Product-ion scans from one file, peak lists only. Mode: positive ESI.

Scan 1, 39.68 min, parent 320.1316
301.169 1.00
204.128 0.91
302.194 0.71
303.324 0.34
261.279 0.32
250.276 0.17
273.231 0.14
274.165 0.12
260.146 0.10
248.181 0.09
283.209 0.09
186.118 0.09
275.171 0.07
293.142 0.07
256.204 0.07
284.322 0.06
258.234 0.06
259.254 0.06

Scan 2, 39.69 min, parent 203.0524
142.104 1.00
185.215 0.38
142.965 0.20
132.139 0.17
157.134 0.17
116.133 0.16
183.176 0.16
184.052 0.13
186.232 0.11
192.039 0.11
172.193 0.10
82.108 0.09
167.182 0.06
156.082 0.06
133.146 0.04
140.090 0.04
106.137 0.04
174.121 0.03

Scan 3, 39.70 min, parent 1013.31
851.303 1.00
953.290 0.86
833.333 0.57
671.269 0.50
689.313 0.37
509.243 0.23
954.308 0.16
852.289 0.16
527.345 0.12
834.356 0.11
791.354 0.10
995.325 0.10
893.324 0.10
672.255 0.07
690.302 0.05
629.308 0.05
347.179 0.04
994.374 0.04

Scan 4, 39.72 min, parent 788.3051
769.360 1.00
770.378 0.88
771.361 0.46
743.349 0.32
744.429 0.22
445.140 0.18
672.372 0.18
659.424 0.17
727.546 0.15
641.377 0.14
446.258 0.13
667.128 0.13
658.344 0.12
751.564 0.11
657.322 0.11
535.272 0.10
640.276 0.10
650.267 0.09

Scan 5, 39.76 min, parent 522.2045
505.333 1.00
506.283 0.79
443.147 0.60
353.264 0.51
434.227 0.46
466.724 0.32
271.994 0.32
515.519 0.29
507.274 0.26
180.219 0.26
463.208 0.24
403.219 0.24
410.272 0.23
479.272 0.22
441.877 0.20
395.324 0.19
401.029 0.19
408.117 0.19

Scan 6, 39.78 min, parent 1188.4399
1170.435 1.00
1171.410 0.96
1169.385 0.42
1144.326 0.37
682.949 0.35
1172.355 0.30
1168.671 0.24
855.235 0.23
1026.600 0.21
1073.599 0.21
961.143 0.20
1127.860 0.20
967.185 0.20
1152.368 0.19
1066.559 0.19
1135.342 0.18
1055.673 0.18
1025.961 0.18

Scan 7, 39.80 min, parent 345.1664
327.257 1.00
326.241 0.79
336.096 0.42
264.319 0.37
175.195 0.33
328.296 0.33
228.207 0.27
118.119 0.26
255.275 0.25
335.122 0.25
213.172 0.21
285.189 0.19
232.239 0.15
245.234 0.15
301.281 0.15
309.324 0.14
310.260 0.13
299.292 0.13

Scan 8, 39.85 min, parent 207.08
189.144 1.00
190.099 0.29
177.062 0.22
162.172 0.15
131.163 0.12
177.923 0.08
175.190 0.07
198.199 0.07
129.169 0.06
176.046 0.06
147.014 0.06
164.127 0.05
185.965 0.04
159.192 0.03

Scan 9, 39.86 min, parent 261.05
243.229 1.00
244.288 0.71
242.222 0.68
197.214 0.15
148.169 0.14
226.182 0.10
198.242 0.05
200.137 0.05
225.222 0.04
224.173 0.04
199.244 0.03
217.236 0.03
227.231 0.03
214.209 0.02
189.103 0.02
233.206 0.02

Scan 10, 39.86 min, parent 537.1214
518.451 1.00
519.328 0.64
535.520 0.58
423.329 0.44
422.381 0.44
517.820 0.32
492.353 0.31
520.257 0.26
527.035 0.26
405.325 0.22
424.407 0.20
407.265 0.20
421.228 0.19
481.109 0.19
438.390 0.17
408.326 0.17
194.172 0.16
479.423 0.16

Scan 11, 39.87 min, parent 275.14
257.198 1.00
256.138 0.86
175.171 0.72
157.164 0.70
265.106 0.66
156.073 0.60
258.269 0.28
215.179 0.26
228.030 0.23
158.181 0.20
184.118 0.18
266.098 0.15
238.191 0.13
214.160 0.13
193.200 0.12
186.198 0.12
239.256 0.11
230.173 0.11

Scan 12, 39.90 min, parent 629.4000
610.295 1.00
611.267 0.89
612.263 0.41
513.388 0.39
569.374 0.38
584.315 0.35
500.328 0.25
467.316 0.22
619.465 0.20
499.296 0.19
598.347 0.19
515.275 0.18
481.422 0.18
482.326 0.18
497.291 0.18
510.178 0.16
477.251 0.15
516.350 0.15

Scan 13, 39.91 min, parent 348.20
330.200 1.00
185.145 0.78
329.209 0.75
339.241 0.25
331.265 0.19
304.316 0.18
257.147 0.18
259.253 0.18
228.275 0.17
231.267 0.17
312.276 0.16
287.154 0.15
227.222 0.14
129.132 0.14
232.112 0.14
201.151 0.13
187.123 0.13
274.843 0.12

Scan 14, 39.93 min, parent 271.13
182.107 1.00
200.129 0.66
253.185 0.30
211.157 0.19
225.117 0.14
254.219 0.09
165.110 0.07
136.149 0.07
252.150 0.06
212.125 0.05
210.237 0.04
227.190 0.04
213.151 0.03
201.251 0.03
255.178 0.03
138.165 0.03
228.286 0.02

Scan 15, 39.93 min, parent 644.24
625.385 1.00
626.227 0.65
627.356 0.35
528.330 0.26
529.227 0.21
634.234 0.20
497.246 0.19
599.212 0.18
530.116 0.17
514.331 0.16
516.432 0.13
613.342 0.12
481.107 0.12
628.502 0.11
512.024 0.11
542.855 0.11
585.342 0.10
607.253 0.10

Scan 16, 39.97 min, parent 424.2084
407.277 1.00
250.185 0.88
406.342 0.31
232.250 0.23
371.254 0.11
408.299 0.08
390.177 0.08
251.197 0.07
389.212 0.05
405.489 0.04
372.223 0.03
348.324 0.03
233.212 0.02

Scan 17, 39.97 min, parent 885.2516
543.188 1.00
867.464 0.35
542.361 0.22
866.416 0.19
868.409 0.17
865.465 0.10
738.333 0.10
755.444 0.09
689.335 0.09
841.563 0.08
756.494 0.08
757.463 0.08
737.289 0.07
839.969 0.07
824.255 0.07
609.282 0.06
705.955 0.06
869.364 0.06

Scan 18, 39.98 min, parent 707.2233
687.347 1.00
686.358 0.88
688.385 0.54
685.393 0.51
527.218 0.42
543.219 0.37
362.197 0.25
573.390 0.25
590.438 0.23
588.431 0.23
591.406 0.23
558.372 0.22
576.341 0.22
645.188 0.21
575.341 0.20
660.367 0.20
695.700 0.19
694.458 0.19

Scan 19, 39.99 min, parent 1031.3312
527.364 1.00
707.475 0.41
970.260 0.41
786.472 0.39
1013.447 0.36
1012.615 0.29
594.339 0.25
868.282 0.23
463.443 0.22
787.576 0.20
917.618 0.19
971.300 0.16
869.290 0.15
693.512 0.14
708.631 0.13
800.423 0.12
931.794 0.11
1014.164 0.10

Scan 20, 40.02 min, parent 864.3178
846.447 1.00
847.444 0.91
845.451 0.79
521.056 0.39
633.281 0.39
689.240 0.38
692.112 0.32
819.500 0.27
701.500 0.23
744.187 0.22
733.752 0.21
750.424 0.21
718.360 0.20
632.307 0.20
717.361 0.20
716.448 0.19
690.264 0.19
748.630 0.18

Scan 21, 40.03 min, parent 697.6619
527.402 1.00
576.271 0.89
678.366 0.69
636.091 0.64
577.231 0.61
680.312 0.60
637.163 0.51
679.313 0.51
525.363 0.49
578.200 0.36
638.190 0.35
526.728 0.34
535.198 0.24
550.268 0.23
652.520 0.22
681.372 0.22
583.334 0.20
567.355 0.19

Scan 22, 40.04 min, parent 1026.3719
1008.562 1.00
1007.515 0.55
1009.528 0.36
1006.521 0.28
683.179 0.21
911.710 0.20
616.532 0.18
880.403 0.15
831.730 0.14
894.206 0.14
862.327 0.14
895.571 0.14
966.555 0.13
780.366 0.13
951.803 0.13
773.057 0.12
965.462 0.12
1016.305 0.11

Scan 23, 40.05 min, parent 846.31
828.349 1.00
829.285 0.94
827.506 0.51
325.093 0.42
593.009 0.38
802.466 0.29
503.183 0.27
602.576 0.26
698.347 0.26
569.277 0.24
699.506 0.21
665.717 0.21
728.764 0.21
671.425 0.20
683.512 0.20
771.532 0.20
725.195 0.20
715.687 0.19

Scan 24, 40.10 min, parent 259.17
250.044 1.00
241.199 0.97
240.239 0.71
213.272 0.62
129.141 0.60
250.804 0.33
222.184 0.30
242.262 0.24
214.191 0.21
223.244 0.19
200.161 0.16
140.071 0.15
169.151 0.12
199.150 0.12
215.121 0.12
141.162 0.12
230.054 0.11
84.046 0.11

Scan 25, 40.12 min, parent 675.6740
596.382 1.00
658.344 0.89
515.268 0.81
659.307 0.62
587.299 0.43
506.289 0.42
507.412 0.37
667.498 0.37
425.234 0.34
434.250 0.34
660.351 0.30
668.520 0.24
353.278 0.21
647.341 0.20
588.316 0.18
344.203 0.17
617.108 0.17
426.211 0.17

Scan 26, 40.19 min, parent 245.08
226.246 1.00
227.151 0.83
200.186 0.63
184.933 0.32
229.170 0.30
112.151 0.20
224.018 0.18
228.194 0.17
129.162 0.16
186.239 0.12
215.233 0.12
155.117 0.11
221.849 0.10
199.166 0.08
171.185 0.08
233.215 0.08
148.142 0.06
222.812 0.05

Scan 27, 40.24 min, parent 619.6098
600.373 1.00
601.356 0.66
602.327 0.39
559.585 0.38
609.589 0.30
504.384 0.21
575.209 0.18
574.310 0.18
558.629 0.17
499.307 0.15
582.378 0.15
503.348 0.14
490.268 0.13
518.901 0.13
560.772 0.13
610.544 0.13
529.247 0.12
588.274 0.11

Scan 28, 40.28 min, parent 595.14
576.448 1.00
577.353 0.63
585.650 0.43
578.304 0.25
474.244 0.24
535.025 0.24
534.046 0.22
466.172 0.22
575.799 0.21
550.358 0.20
585.003 0.20
506.335 0.17
429.258 0.17
351.132 0.17
479.247 0.17
432.272 0.16
447.301 0.16
414.257 0.16

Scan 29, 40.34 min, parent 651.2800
633.238 1.00
632.127 0.90
634.201 0.51
606.268 0.40
591.139 0.37
531.206 0.30
621.301 0.28
607.394 0.26
620.467 0.25
590.346 0.24
614.567 0.23
429.122 0.23
534.967 0.21
488.311 0.19
521.311 0.19
490.363 0.18
550.507 0.17
642.158 0.16

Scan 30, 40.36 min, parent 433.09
365.143 1.00
387.048 0.71
207.129 0.40
353.219 0.24
415.266 0.24
344.256 0.23
414.284 0.18
342.373 0.12
373.024 0.11
263.037 0.10
423.051 0.10
424.034 0.10
425.096 0.09
327.041 0.09
416.262 0.08
272.176 0.07
397.236 0.07
313.253 0.06

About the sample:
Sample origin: Bacillus
Mass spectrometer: LTQ FT
Method: nanoDESI LTQ FT
Material: bacterial colony
Title: MS/MS networking guided analysis of molecule and gene cluster families - Figure 1
